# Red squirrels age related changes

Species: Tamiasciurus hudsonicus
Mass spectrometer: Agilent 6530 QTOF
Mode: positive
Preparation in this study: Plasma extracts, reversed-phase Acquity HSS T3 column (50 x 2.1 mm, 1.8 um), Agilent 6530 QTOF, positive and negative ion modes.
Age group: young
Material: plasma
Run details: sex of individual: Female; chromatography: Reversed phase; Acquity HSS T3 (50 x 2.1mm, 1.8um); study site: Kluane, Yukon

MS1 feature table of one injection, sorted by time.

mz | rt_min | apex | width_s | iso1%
271.156 | 15.52 | 5.4e3 | 7 | -
293.139 | 15.52 | 4.9e3 | 6 | 22
262.061 | 15.53 | 4.9e3 | 6 | 21
271.153 | 15.53 | 4.6e3 | 6 | -
145.955 | 15.60 | 2.9e3 | 133 | -
129.985 | 15.62 | 2.1e3 | 8 | -
129.984 | 15.71 | 2.3e3 | 20 | -
201.092 | 15.72 | 2.8e3 | 3 | -
140.993 | 15.73 | 2.6e3 | 17 | -
387.178 | 15.74 | 2.8e3 | 5 | -
139.966 | 15.78 | 3.2e3 | 37 | -
140.995 | 15.87 | 2.7e3 | 6 | -
167.571 | 15.93 | 3.2e3 | 5 | 29
195.137 | 15.93 | 3.2e3 | 6 | -
272.187 | 15.93 | 1.0e4 | 5 | 21
247.131 | 15.93 | 2.3e3 | 4 | -
247.133 | 15.95 | 2.2e3 | 6 | -
237.148 | 15.98 | 3.0e3 | 7 | 15
205.120 | 15.98 | 3.5e3 | 5 | -
244.192 | 16.00 | 1.0e4 | 6 | 20
226.181 | 16.00 | 9.1e3 | 5 | 14
245.116 | 16.07 | 5.6e3 | 5 | 15
225.148 | 16.07 | 2.3e3 | 17 | -
223.133 | 16.08 | 6.5e3 | 7 | -
140.990 | 16.11 | 2.1e3 | 5 | -
207.137 | 16.13 | 4.1e3 | 7 | 22
185.154 | 16.15 | 2.9e3 | 3 | -
200.025 | 16.23 | 2.2e3 | 67 | -
140.994 | 16.28 | 2.6e3 | 5 | -
143.032 | 16.29 | 2.2e3 | 56 | -
250.178 | 16.31 | 9.6e3 | 6 | -
249.147 | 16.33 | 2.2e3 | 11 | -
143.996 | 16.35 | 3.1e3 | 7 | -
183.079 | 16.35 | 2.9e3 | 6 | 21
229.121 | 16.38 | 3.2e3 | 5 | -
140.989 | 16.40 | 2.4e3 | 7 | -
149.004 | 16.43 | 3.2e3 | 74 | -
129.983 | 16.44 | 2.6e3 | 33 | -
237.148 | 16.48 | 2.4e3 | 8 | -
143.960 | 16.49 | 7.5e3 | 86 | -
140.995 | 16.50 | 2.9e3 | 6 | -
129.981 | 16.52 | 2.3e3 | 3 | -
149.004 | 16.57 | 3.1e3 | 193 | -
277.180 | 16.58 | 6.4e3 | 5 | 18
299.163 | 16.58 | 4.0e3 | 5 | 23
193.121 | 16.58 | 3.7e3 | 6 | -
171.139 | 16.58 | 2.3e3 | 4 | -
129.983 | 16.63 | 2.5e3 | 16 | -
404.208 | 16.64 | 9.2e3 | 4 | 24
418.222 | 16.64 | 2.2e3 | 4 | 29
143.995 | 16.69 | 3.1e3 | 6 | -
116.029 | 16.72 | 2.4e3 | 138 | -
195.138 | 16.73 | 1.0e4 | 6 | 14
227.165 | 16.73 | 7.4e3 | 5 | 17
235.132 | 16.73 | 5.4e3 | 4 | 20
213.149 | 16.73 | 2.7e3 | 7 | -
186.988 | 16.73 | 2.3e3 | 6 | -
167.076 | 16.73 | 3.0e3 | 3 | -
140.994 | 16.74 | 2.3e3 | 9 | -
143.031 | 16.76 | 2.1e3 | 23 | -
271.088 | 16.77 | 2.7e3 | 6 | -
194.118 | 16.79 | 7.7e3 | 6 | -
201.185 | 16.79 | 5.7e3 | 8 | -
200.025 | 16.79 | 2.1e3 | 24 | -
183.172 | 16.80 | 3.4e3 | 4 | -
183.175 | 16.82 | 3.4e3 | 5 | -
197.095 | 16.84 | 2.4e3 | 6 | -
142.067 | 16.86 | 2.2e3 | 6 | -
143.963 | 16.89 | 7.3e3 | 6 | -
257.115 | 16.91 | 3.2e3 | 7 | -
235.135 | 16.91 | 3.0e3 | 3 | -
96.962 | 16.92 | 4.2e3 | 269 | -
375.157 | 16.92 | 3.5e3 | 4 | 29
143.994 | 16.94 | 3.1e3 | 5 | -
140.995 | 16.94 | 2.3e3 | 4 | -
224.168 | 16.94 | 2.2e3 | 4 | -
201.185 | 16.95 | 5.3e3 | 5 | 15
183.174 | 16.95 | 3.0e3 | 6 | -
353.231 | 16.97 | 7.3e3 | 13 | 21
221.152 | 16.99 | 2.4e3 | 6 | -
182.985 | 17.01 | 1.2e4 | 682 | -
140.991 | 17.01 | 2.8e3 | 8 | -
162.626 | 17.08 | 5.6e3 | 4 | 23
324.245 | 17.09 | 7.9e3 | 5 | 31
139.966 | 17.09 | 3.4e3 | 189 | -
129.985 | 17.12 | 2.3e3 | 9 | -
348.992 | 17.12 | 2.3e3 | 9 | -
350.989 | 17.12 | 2.1e3 | 8 | -
383.169 | 17.14 | 8.0e3 | 6 | 22
378.216 | 17.14 | 2.1e3 | 5 | -
257.172 | 17.16 | 4.3e3 | 5 | -
201.185 | 17.17 | 5.5e3 | 5 | 19
183.174 | 17.17 | 3.3e3 | 5 | 16
223.167 | 17.18 | 1.2e4 | 5 | -
143.960 | 17.19 | 8.1e3 | 18 | -
274.275 | 17.19 | 1.2e4 | 5 | 20
259.097 | 17.21 | 2.7e3 | 5 | -
140.995 | 17.22 | 2.6e3 | 7 | -
279.160 | 17.22 | 2.4e3 | 18 | -
185.105 | 17.22 | 2.3e3 | 10 | -
